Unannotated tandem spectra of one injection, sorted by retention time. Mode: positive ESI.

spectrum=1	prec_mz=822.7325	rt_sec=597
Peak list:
521.455 2
522.455 4
523.464 4
524.469 3
525.459 2
525.490 1
526.475 1
546.466 1
547.463 2
547.484 1
548.471 8
549.477 13
550.483 11
551.491 9
552.499 1
574.494 1
575.488 3
575.519 1
576.495 5
577.508 5
578.513 3
579.513 1
605.531 1
735.579 1
787.682 1
805.701 1
805.731 2
822.735 100
END

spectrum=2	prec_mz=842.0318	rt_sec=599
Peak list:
184.072 100
423.437 11
552.503 6
571.459 9
577.513 6
687.637 20
782.591 13
823.670 7
823.702 13
823.741 9
END

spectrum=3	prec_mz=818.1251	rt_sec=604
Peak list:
184.072 100
185.075 9
186.078 3
233.182 3
237.228 3
313.279 6
519.447 13
521.456 17
545.427 4
545.455 25
547.472 82
549.487 18
551.501 50
573.481 5
573.508 5
575.496 9
575.515 5
577.493 3
577.515 12
603.529 6
605.545 3
633.583 16
731.578 3
760.607 3
800.663 8
800.698 3
800.715 3
801.731 5
END

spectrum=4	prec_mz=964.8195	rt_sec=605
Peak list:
59.064 2
88.113 6
184.075 3
521.453 2
521.477 1
522.463 2
523.474 1
550.488 1
577.538 1
621.509 2
800.660 1
800.695 2
851.726 1
904.639 1
904.711 5
947.658 24
947.733 2
947.758 4
947.861 2
964.811 100
END

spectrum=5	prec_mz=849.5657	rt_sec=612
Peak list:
263.235 2
264.240 3
547.474 5
548.473 20
549.480 41
550.487 56
551.493 57
552.497 39
553.508 3
573.485 9
574.490 38
575.495 79
576.502 100
577.511 92
578.513 70
579.523 3
602.523 6
603.524 13
604.529 13
605.542 3
814.734 3
831.740 4
832.739 25
847.046 3
END

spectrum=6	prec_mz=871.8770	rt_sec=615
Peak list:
184.073 30
185.077 5
263.235 4
313.276 2
523.470 4
524.471 8
549.489 5
550.489 5
571.476 3
572.471 3
573.487 75
574.492 14
575.501 100
576.510 7
577.519 19
597.492 3
598.494 7
599.500 57
600.504 11
601.517 62
603.537 2
686.621 3
687.609 2
837.723 4
854.705 6
854.735 5
855.743 33
869.980 5
END

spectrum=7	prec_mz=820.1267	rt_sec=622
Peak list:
184.077 30
521.467 32
522.466 13
547.474 100
548.471 61
549.461 24
549.492 95
549.527 26
551.493 4
575.491 60
575.521 13
634.586 61
802.708 11
802.812 11
END

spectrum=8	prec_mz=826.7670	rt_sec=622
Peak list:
240.241 1
523.467 1
524.473 2
525.480 3
526.483 4
527.472 1
527.495 1
549.493 2
550.486 9
551.489 25
552.497 33
553.504 28
554.514 12
555.518 8
578.522 1
579.525 4
580.528 5
581.533 3
808.677 3
826.766 100
END

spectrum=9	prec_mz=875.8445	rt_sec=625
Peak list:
239.237 2
245.226 2
263.237 8
265.253 7
266.256 3
313.274 3
339.289 5
340.293 3
573.488 5
574.492 10
575.501 86
576.505 100
577.516 55
578.519 67
601.517 58
602.521 81
603.533 49
604.535 66
840.753 8
858.761 53
872.996 8
END

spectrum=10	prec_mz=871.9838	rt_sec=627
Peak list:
125.001 5
184.073 100
185.077 10
572.469 6
573.499 5
574.506 4
575.515 8
576.505 7
577.518 4
599.507 6
600.500 7
601.501 7
603.527 4
686.619 6
687.617 9
687.651 4
854.759 5
855.737 5
869.925 5
END

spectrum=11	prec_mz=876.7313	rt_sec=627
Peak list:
263.236 4
264.238 3
265.250 3
266.256 2
573.485 2
574.490 7
575.501 44
576.505 91
577.510 100
578.520 70
579.524 68
601.517 27
602.521 80
603.525 88
604.537 30
605.541 35
841.754 5
859.765 35
873.988 6
END

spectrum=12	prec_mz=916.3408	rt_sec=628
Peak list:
610.872 9
611.879 65
612.886 60
613.891 29
614.895 3
916.340 100
END

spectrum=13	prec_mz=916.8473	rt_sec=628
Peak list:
59.063 2
610.874 3
611.878 31
612.886 100
613.892 55
614.895 6
END

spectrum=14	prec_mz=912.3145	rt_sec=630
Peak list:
577.529 1
589.507 1
591.535 5
601.531 1
603.526 2
606.857 1
607.855 17
608.859 17
609.864 17
610.873 11
611.529 1
611.881 7
612.887 5
613.520 2
613.890 3
615.546 1
623.505 1
625.502 1
625.534 1
639.529 1
894.862 1
895.784 1
905.760 5
912.316 100
END

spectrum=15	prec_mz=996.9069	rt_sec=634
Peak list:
88.112 100
551.508 21
603.523 15
604.539 7
605.550 15
824.770 16
824.790 5
829.711 8
852.791 8
855.720 8
856.720 10
856.764 14
895.677 8
936.723 31
979.677 18
979.718 4
979.864 4
END

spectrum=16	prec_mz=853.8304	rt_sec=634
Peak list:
550.493 4
551.502 15
552.508 37
553.512 54
554.515 40
577.520 17
578.524 64
579.527 100
580.529 87
581.541 5
582.546 4
836.774 4
851.071 3
END

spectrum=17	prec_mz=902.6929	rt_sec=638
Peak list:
247.242 3
265.252 10
339.290 11
575.503 15
577.519 8
601.519 24
603.533 100
604.574 15
604.953 15
605.159 3
605.327 44
605.536 19
605.724 6
629.551 16
631.567 10
867.781 4
885.791 43
899.938 9
END

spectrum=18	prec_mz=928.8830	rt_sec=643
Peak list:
263.236 3
265.251 3
339.288 5
573.489 3
575.501 2
577.519 8
599.503 10
601.518 71
603.533 59
605.549 18
627.535 29
629.548 100
631.565 70
633.581 4
655.565 11
657.581 3
893.795 9
911.807 57
925.868 6
END

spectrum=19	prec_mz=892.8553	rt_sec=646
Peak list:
575.503 3
576.506 10
577.516 37
578.523 42
579.526 42
589.517 4
590.518 17
591.530 43
592.539 87
593.543 100
594.555 8
595.559 9
603.534 8
604.537 31
605.541 40
606.554 9
607.561 9
617.553 11
618.552 45
619.560 65
620.570 5
621.575 7
827.666 4
857.714 4
875.802 12
889.969 4
END

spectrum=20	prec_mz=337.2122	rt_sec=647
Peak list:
59.063 100
279.088 8
337.213 70
END

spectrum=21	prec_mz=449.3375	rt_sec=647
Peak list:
59.062 47
149.028 2
171.149 3
449.337 100
END

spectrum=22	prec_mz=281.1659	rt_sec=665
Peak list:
121.028 4
122.031 3
123.033 3
149.023 52
150.027 86
151.028 100
205.086 3
206.091 8
207.092 19
281.164 21
END

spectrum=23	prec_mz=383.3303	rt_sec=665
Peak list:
88.113 2
102.128 3
301.141 74
383.332 100
END

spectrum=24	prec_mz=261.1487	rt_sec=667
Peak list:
57.073 21
98.974 100
99.980 35
119.024 8
139.998 17
141.008 25
159.007 26
159.037 9
160.023 9
160.036 27
201.069 15
201.079 20
END

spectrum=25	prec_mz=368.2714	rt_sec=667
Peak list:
88.112 100
89.116 48
90.091 2
90.118 8
102.128 3
149.025 3
309.214 3
323.310 5
323.327 4
351.305 2
END

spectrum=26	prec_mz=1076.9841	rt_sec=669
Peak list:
313.272 1
506.268 1
507.261 1
519.442 1
521.435 1
521.460 3
523.475 4
547.476 11
549.490 15
551.505 15
575.503 2
577.516 5
579.543 1
777.689 1
803.667 1
803.712 8
991.871 1
999.796 5
999.844 1
1011.834 1
1029.820 1
1029.853 2
1029.888 1
1058.922 1
1059.952 3
1059.978 1
1076.981 100
END

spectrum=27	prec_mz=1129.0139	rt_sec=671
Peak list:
547.471 1
549.489 2
551.502 1
573.482 10
575.501 15
577.516 10
599.501 4
601.514 8
603.532 4
605.538 1
827.708 1
829.725 8
831.737 1
837.735 1
855.742 22
857.760 4
883.774 1
1111.979 5
1129.013 100
END

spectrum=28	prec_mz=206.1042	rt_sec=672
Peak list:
55.029 5
93.035 7
104.994 3
119.024 9
127.954 3
149.015 12
149.025 34
150.025 100
153.053 6
164.117 4
164.952 54
170.968 12
171.069 9
171.104 11
171.965 20
188.106 9
188.990 12
189.105 7
END

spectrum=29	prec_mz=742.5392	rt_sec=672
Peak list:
269.229 4
287.239 7
341.300 7
341.316 4
421.269 7
601.518 10
627.536 100
627.602 2
707.473 3
707.517 6
725.506 31
742.544 89
END

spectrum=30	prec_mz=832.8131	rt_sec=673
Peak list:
184.070 3
265.253 1
533.525 9
535.542 43
550.485 2
559.544 29
561.559 8
575.511 1
576.515 1
647.595 6
659.580 2
689.653 2
691.646 3
717.674 4
731.582 2
745.464 4
772.472 4
774.583 4
774.644 2
829.917 1
829.994 2
832.807 100
END

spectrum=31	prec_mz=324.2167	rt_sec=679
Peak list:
57.073 2
101.059 2
113.060 4
149.024 57
149.961 3
165.102 3
205.088 26
263.992 4
279.158 45
289.148 3
307.260 3
324.213 100
END

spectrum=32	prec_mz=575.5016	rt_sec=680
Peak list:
123.117 1
149.024 9
150.025 2
205.085 4
206.086 3
239.234 1
265.262 1
279.156 13
280.162 15
296.189 1
297.192 1
515.296 1
557.421 1
575.501 100
END

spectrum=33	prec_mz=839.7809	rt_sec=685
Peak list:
184.070 1
656.607 1
762.496 1
774.547 1
780.556 1
780.620 3
792.558 1
839.781 100
END

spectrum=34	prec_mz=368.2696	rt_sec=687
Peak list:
88.112 100
89.115 46
90.118 7
199.966 5
323.313 5
351.193 2
368.266 58
END

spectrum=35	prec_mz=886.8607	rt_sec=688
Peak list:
184.072 13
561.552 2
563.577 1
587.575 24
589.591 37
591.533 1
604.544 1
613.591 1
615.554 1
701.655 3
828.740 1
869.841 7
883.873 1
886.851 100
END

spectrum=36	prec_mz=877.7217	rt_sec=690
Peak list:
575.503 3
576.513 9
577.517 48
578.523 100
579.539 3
580.535 3
603.536 23
604.537 56
605.557 3
606.545 5
692.666 5
860.770 5
END

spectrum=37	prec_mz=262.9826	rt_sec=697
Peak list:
83.000 10
86.097 3
88.113 2
101.007 5
101.947 2
101.952 4
104.992 33
105.031 2
113.070 2
132.137 15
139.037 5
142.974 7
143.034 3
143.054 18
157.062 2
179.065 3
180.973 3
180.980 7
203.028 2
203.043 8
203.075 10
203.098 6
203.117 2
220.128 3
221.146 3
245.136 5
245.223 4
262.980 100
END

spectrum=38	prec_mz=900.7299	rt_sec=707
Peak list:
184.072 14
599.502 3
601.518 100
603.531 52
715.659 5
865.767 2
883.774 14
END

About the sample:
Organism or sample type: Mus musculus
Sample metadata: time: 24 weeks of age; treatment: high-fat diet plus streptozotocin, diet reversed to control; material: sciatic nerve; strain: C57BL/6
Project: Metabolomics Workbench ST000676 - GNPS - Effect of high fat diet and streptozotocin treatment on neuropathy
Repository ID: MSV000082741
